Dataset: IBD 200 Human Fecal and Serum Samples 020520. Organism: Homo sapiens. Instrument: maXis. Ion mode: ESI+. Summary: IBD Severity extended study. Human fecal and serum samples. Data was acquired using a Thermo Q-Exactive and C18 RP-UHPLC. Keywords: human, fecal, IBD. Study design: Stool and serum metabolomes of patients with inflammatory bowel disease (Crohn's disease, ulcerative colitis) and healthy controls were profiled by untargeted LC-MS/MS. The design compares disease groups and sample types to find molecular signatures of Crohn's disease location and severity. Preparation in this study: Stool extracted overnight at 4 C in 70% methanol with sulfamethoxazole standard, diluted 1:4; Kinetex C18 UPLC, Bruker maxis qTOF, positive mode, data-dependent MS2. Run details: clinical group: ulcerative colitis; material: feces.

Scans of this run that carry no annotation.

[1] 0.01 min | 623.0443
<pre>
[289.942, 4]
[331.954, 11]
[351.959, 7]
[393.969, 17]
[413.976, 11]
[415.972, 16]
[455.986, 16]
[457.981, 6]
[475.993, 20]
[477.990, 39]
[540.006, 100]
[541.010, 10]
[558.016, 28]
[559.019, 4]
</pre>

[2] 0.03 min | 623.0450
<pre>
[331.953, 8]
[351.960, 7]
[393.970, 16]
[413.975, 10]
[415.973, 13]
[455.988, 17]
[457.981, 6]
[475.992, 19]
[477.989, 40]
[540.005, 100]
[541.008, 10]
[558.016, 36]
[559.016, 5]
</pre>

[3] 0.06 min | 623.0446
<pre>
[289.945, 4]
[331.953, 8]
[351.960, 6]
[393.970, 20]
[413.976, 10]
[415.970, 10]
[455.986, 19]
[457.982, 6]
[475.992, 18]
[477.989, 35]
[540.006, 100]
[541.009, 11]
[558.017, 35]
</pre>

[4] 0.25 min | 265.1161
<pre>
[81.044, 22]
[113.028, 8]
[122.070, 100]
[123.073, 4]
[126.036, 6]
[144.046, 43]
</pre>

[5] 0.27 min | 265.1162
<pre>
[81.043, 21]
[113.027, 8]
[122.070, 100]
[123.072, 4]
[126.035, 7]
[144.047, 40]
</pre>

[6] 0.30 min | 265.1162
<pre>
[80.049, 5]
[81.044, 17]
[113.028, 8]
[122.070, 100]
[123.072, 4]
[126.035, 3]
[144.047, 38]
</pre>

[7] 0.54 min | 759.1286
<pre>
[121.064, 36]
[122.067, 5]
[138.090, 18]
[622.028, 100]
[623.030, 17]
</pre>

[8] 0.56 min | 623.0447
<pre>
[331.955, 6]
[351.960, 5]
[393.969, 17]
[413.977, 10]
[415.973, 12]
[455.986, 17]
[475.992, 15]
[477.989, 35]
[478.980, 5]
[540.007, 100]
[541.011, 9]
[558.018, 29]
[559.019, 5]
</pre>

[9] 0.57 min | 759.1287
<pre>
[121.064, 38]
[122.069, 4]
[138.090, 19]
[622.029, 100]
[623.032, 16]
</pre>

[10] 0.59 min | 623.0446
<pre>
[331.953, 6]
[351.958, 6]
[393.970, 18]
[413.977, 12]
[415.972, 10]
[455.986, 16]
[475.994, 19]
[477.990, 35]
[540.006, 100]
[541.006, 11]
[558.016, 34]
</pre>

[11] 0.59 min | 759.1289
<pre>
[121.064, 43]
[122.067, 5]
[138.090, 27]
[622.029, 100]
[623.030, 15]
[624.039, 3]
</pre>

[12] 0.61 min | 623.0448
<pre>
[331.952, 8]
[351.961, 7]
[393.970, 16]
[413.977, 15]
[415.971, 14]
[455.988, 18]
[457.983, 6]
[475.995, 21]
[477.989, 40]
[540.007, 100]
[541.007, 13]
[558.018, 29]
</pre>

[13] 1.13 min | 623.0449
<pre>
[289.941, 4]
[331.953, 10]
[351.959, 9]
[353.955, 4]
[393.969, 18]
[413.976, 13]
[415.973, 14]
[455.988, 22]
[457.985, 5]
[475.991, 23]
[477.989, 36]
[478.989, 5]
[540.005, 100]
[541.009, 11]
[558.016, 33]
</pre>

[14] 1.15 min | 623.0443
<pre>
[289.943, 5]
[290.926, 4]
[331.953, 9]
[351.959, 5]
[393.971, 17]
[395.965, 4]
[413.974, 11]
[415.971, 11]
[455.989, 18]
[457.980, 5]
[475.993, 21]
[477.989, 39]
[478.985, 5]
[540.006, 100]
[541.007, 12]
[558.018, 37]
</pre>

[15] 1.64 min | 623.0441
<pre>
[269.936, 5]
[289.943, 4]
[331.953, 7]
[351.959, 5]
[393.970, 16]
[413.976, 10]
[415.973, 13]
[455.987, 17]
[457.978, 6]
[475.995, 16]
[477.990, 35]
[478.993, 4]
[540.006, 100]
[541.009, 12]
[558.016, 32]
</pre>

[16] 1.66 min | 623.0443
<pre>
[331.953, 7]
[351.959, 7]
[373.962, 5]
[393.971, 18]
[413.976, 8]
[415.974, 12]
[455.987, 13]
[457.984, 5]
[475.995, 21]
[477.990, 38]
[540.007, 100]
[541.009, 15]
[558.015, 35]
</pre>

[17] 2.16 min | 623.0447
<pre>
[289.944, 6]
[331.954, 7]
[333.949, 4]
[351.959, 6]
[393.970, 15]
[413.975, 12]
[415.974, 10]
[455.989, 15]
[457.982, 4]
[475.994, 19]
[477.988, 33]
[478.990, 5]
[540.006, 100]
[541.008, 14]
[558.018, 37]
[559.018, 6]
</pre>

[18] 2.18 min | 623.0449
<pre>
[289.944, 5]
[331.952, 8]
[351.957, 7]
[393.969, 18]
[413.977, 12]
[415.972, 12]
[455.988, 21]
[457.987, 6]
[475.992, 20]
[477.989, 36]
[540.006, 100]
[541.008, 13]
[558.017, 32]
</pre>

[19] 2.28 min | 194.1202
<pre>
[77.036, 10]
[79.054, 12]
[89.040, 5]
[105.043, 8]
[107.048, 100]
[135.038, 6]
[160.902, 6]
</pre>

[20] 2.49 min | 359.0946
<pre>
[181.078, 4]
[249.062, 3]
[265.057, 9]
[279.075, 14]
[323.065, 100]
[324.070, 18]
[325.069, 3]
[341.075, 34]
</pre>

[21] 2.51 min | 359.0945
<pre>
[237.063, 3]
[265.060, 11]
[277.059, 8]
[279.077, 17]
[280.077, 3]
[323.065, 100]
[324.067, 15]
[325.068, 5]
[341.076, 30]
[342.077, 3]
</pre>

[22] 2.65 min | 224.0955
<pre>
[79.041, 47]
[80.013, 7]
[91.052, 7]
[106.062, 5]
[107.036, 59]
[108.044, 8]
[115.054, 8]
[117.056, 12]
[131.074, 5]
[132.080, 28]
[135.030, 100]
[136.036, 5]
[145.062, 5]
[147.064, 6]
[153.041, 24]
[158.971, 5]
[160.075, 14]
[188.066, 5]
[188.977, 7]
</pre>

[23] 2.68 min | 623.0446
<pre>
[289.941, 4]
[331.953, 10]
[351.958, 5]
[393.969, 21]
[413.976, 10]
[415.974, 14]
[455.986, 16]
[457.984, 4]
[475.991, 19]
[477.989, 38]
[478.988, 4]
[540.006, 100]
[541.011, 10]
[558.018, 30]
[559.017, 4]
</pre>

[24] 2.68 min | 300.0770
<pre>
[92.048, 6]
[120.043, 31]
[135.030, 7]
[148.038, 100]
[149.042, 10]
[166.048, 25]
</pre>

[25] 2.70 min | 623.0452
<pre>
[331.954, 9]
[351.959, 7]
[393.969, 19]
[413.977, 11]
[415.972, 15]
[455.987, 18]
[457.980, 5]
[475.993, 22]
[477.989, 39]
[478.990, 6]
[540.005, 100]
[541.009, 11]
[558.017, 30]
[559.016, 5]
</pre>

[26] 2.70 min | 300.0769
<pre>
[120.044, 40]
[121.045, 3]
[135.031, 11]
[148.038, 100]
[149.040, 6]
[160.075, 4]
[166.048, 22]
[167.050, 4]
[181.073, 3]
[236.054, 5]
</pre>

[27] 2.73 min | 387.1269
<pre>
[249.072, 6]
[253.031, 5]
[263.044, 18]
[289.060, 14]
[291.039, 18]
[292.041, 7]
[305.056, 9]
[307.071, 6]
[307.113, 5]
[333.049, 52]
[334.054, 12]
[351.060, 100]
[352.066, 30]
[352.110, 4]
[369.069, 37]
[370.070, 9]
[370.115, 4]
[387.122, 4]
</pre>

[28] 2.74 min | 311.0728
<pre>
[209.069, 5]
[249.065, 34]
[265.059, 29]
[266.064, 3]
[293.054, 100]
[294.058, 16]
</pre>

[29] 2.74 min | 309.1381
<pre>
[84.083, 3]
[157.074, 3]
[168.044, 4]
[209.074, 3]
[210.074, 5]
[221.070, 5]
[224.034, 14]
[237.068, 3]
[249.065, 43]
[250.064, 5]
[251.122, 3]
[265.059, 37]
[266.060, 8]
[267.080, 6]
[268.077, 3]
[277.071, 5]
[293.055, 100]
[294.057, 12]
</pre>

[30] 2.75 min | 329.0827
<pre>
[192.068, 5]
[193.074, 5]
[196.039, 7]
[209.070, 7]
[221.070, 5]
[224.033, 6]
[237.065, 6]
[249.065, 32]
[250.068, 5]
[265.060, 37]
[266.062, 6]
[293.055, 100]
[294.058, 15]
[311.065, 20]
</pre>

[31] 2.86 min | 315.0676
<pre>
[179.059, 8]
[195.053, 11]
[207.055, 5]
[223.049, 9]
[224.034, 5]
[235.050, 38]
[236.055, 8]
[251.044, 30]
[252.045, 5]
[279.038, 100]
[280.043, 14]
[297.049, 21]
</pre>

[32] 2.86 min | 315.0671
<pre>
[179.060, 11]
[195.055, 16]
[196.039, 4]
[207.055, 11]
[223.049, 20]
[224.032, 5]
[235.049, 54]
[236.052, 7]
[251.045, 38]
[252.044, 4]
[253.058, 5]
[279.039, 100]
[280.043, 15]
[297.049, 19]
</pre>

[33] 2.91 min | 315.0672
<pre>
[107.046, 4]
[107.084, 4]
[170.069, 3]
[173.127, 5]
[179.059, 14]
[187.023, 4]
[189.092, 3]
[195.053, 17]
[207.055, 13]
[223.048, 16]
[224.043, 4]
[235.050, 53]
[236.053, 10]
[241.058, 3]
[251.047, 43]
[279.039, 100]
[280.041, 23]
[297.049, 14]
</pre>

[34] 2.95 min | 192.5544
<pre>
[80.049, 22]
[92.049, 3]
[108.044, 90]
[110.059, 9]
[135.044, 4]
[136.038, 100]
[178.048, 34]
</pre>

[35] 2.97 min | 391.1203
<pre>
[108.043, 7]
[136.038, 45]
[137.042, 4]
[152.070, 4]
[178.049, 100]
[179.052, 10]
[196.059, 67]
[197.062, 6]
</pre>

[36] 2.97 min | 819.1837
<pre>
[218.042, 3]
[385.072, 29]
[386.071, 4]
[403.080, 14]
[429.059, 100]
[430.062, 19]
[431.062, 4]
[447.071, 97]
[448.073, 23]
[449.076, 4]
[624.116, 4]
</pre>

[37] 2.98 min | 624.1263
<pre>
[477.989, 4]
[540.006, 12]
[558.017, 3]
[622.029, 100]
</pre>

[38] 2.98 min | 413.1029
<pre>
[178.053, 9]
[190.016, 13]
[196.064, 3]
[208.027, 10]
[218.041, 100]
[219.046, 14]
[226.036, 7]
[234.006, 4]
[270.028, 4]
[367.063, 4]
[403.080, 3]
</pre>

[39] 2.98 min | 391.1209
<pre>
[108.044, 6]
[136.038, 49]
[152.069, 5]
[178.049, 100]
[179.052, 8]
[196.059, 68]
[197.063, 6]
</pre>

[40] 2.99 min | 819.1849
<pre>
[106.041, 4]
[218.042, 14]
[252.017, 6]
[373.117, 6]
[385.070, 22]
[386.072, 6]
[403.073, 8]
[404.087, 4]
[429.062, 87]
[430.067, 23]
[431.079, 4]
[447.070, 100]
[448.078, 13]
[449.071, 8]
[450.090, 3]
[465.086, 4]
[493.844, 3]
[523.638, 5]
[623.184, 4]
[624.106, 6]
[817.328, 4]
</pre>

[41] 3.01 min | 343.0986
<pre>
[192.069, 4]
[196.038, 8]
[224.032, 5]
[263.081, 19]
[264.084, 4]
[279.077, 23]
[280.079, 5]
[307.071, 100]
[308.074, 18]
[325.081, 19]
</pre>

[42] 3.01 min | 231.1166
<pre>
[91.053, 5]
[93.058, 4]
[117.059, 9]
[118.066, 9]
[119.067, 4]
[128.055, 4]
[129.070, 8]
[130.065, 20]
[131.069, 7]
[132.085, 5]
[142.066, 4]
[143.072, 100]
[144.075, 6]
[146.059, 7]
[148.002, 4]
[154.066, 10]
[155.071, 4]
[156.080, 18]
[157.087, 8]
[158.095, 50]
[167.072, 14]
[168.082, 15]
[169.086, 10]
</pre>

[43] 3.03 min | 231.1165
<pre>
[91.053, 10]
[115.057, 4]
[116.054, 6]
[117.053, 9]
[118.062, 28]
[130.064, 37]
[141.065, 4]
[142.063, 8]
[143.072, 100]
[144.079, 8]
[146.061, 7]
[154.063, 12]
[156.079, 21]
[157.090, 13]
[158.095, 62]
[159.065, 4]
[159.103, 4]
[167.072, 5]
[168.082, 36]
[169.075, 6]
</pre>

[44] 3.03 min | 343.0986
<pre>
[180.041, 6]
[195.090, 7]
[196.048, 4]
[207.100, 4]
[224.031, 5]
[230.010, 5]
[235.080, 6]
[251.080, 8]
[263.079, 40]
[264.083, 9]
[279.033, 6]
[279.075, 47]
[280.081, 6]
[307.070, 100]
[308.072, 27]
[325.081, 33]
[326.084, 11]
</pre>

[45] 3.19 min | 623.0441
<pre>
[269.938, 4]
[289.942, 4]
[331.954, 9]
[351.961, 8]
[393.969, 14]
[413.976, 9]
[415.971, 15]
[455.988, 16]
[457.983, 5]
[475.993, 17]
[477.989, 39]
[478.986, 6]
[540.006, 100]
[541.010, 10]
[558.018, 33]
[559.022, 5]
</pre>

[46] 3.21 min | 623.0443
<pre>
[290.924, 5]
[331.954, 8]
[351.961, 6]
[393.970, 12]
[395.970, 4]
[413.977, 13]
[415.972, 12]
[455.985, 19]
[457.981, 7]
[475.995, 23]
[477.990, 38]
[540.006, 100]
[541.007, 10]
[558.017, 32]
</pre>

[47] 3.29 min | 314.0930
<pre>
[92.049, 5]
[118.064, 5]
[120.043, 19]
[135.031, 9]
[148.037, 100]
[149.044, 6]
[166.049, 16]
[230.010, 8]
[250.112, 4]
</pre>

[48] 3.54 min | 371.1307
<pre>
[237.065, 4]
[264.052, 4]
[265.060, 17]
[266.061, 4]
[276.088, 4]
[291.112, 18]
[292.117, 6]
[307.107, 12]
[335.102, 100]
[336.106, 23]
[337.109, 4]
[353.113, 38]
[354.113, 5]
</pre>

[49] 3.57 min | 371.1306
<pre>
[265.059, 19]
[276.093, 4]
[291.113, 18]
[292.050, 4]
[307.107, 9]
[335.102, 100]
[336.105, 19]
[353.113, 28]
[354.116, 6]
</pre>

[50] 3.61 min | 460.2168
<pre>
[83.084, 3]
[124.076, 3]
[126.089, 8]
[138.090, 22]
[168.064, 4]
[281.092, 10]
[282.098, 5]
[286.066, 5]
[299.103, 100]
[300.105, 18]
[303.101, 4]
[304.078, 5]
[317.112, 67]
[318.113, 16]
[321.109, 6]
</pre>

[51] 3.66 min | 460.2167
<pre>
[83.083, 5]
[124.074, 3]
[126.089, 6]
[138.091, 15]
[271.111, 3]
[281.093, 14]
[282.086, 4]
[286.069, 4]
[299.102, 100]
[300.106, 23]
[301.087, 4]
[304.081, 4]
[317.113, 69]
[318.115, 18]
[321.107, 4]
</pre>
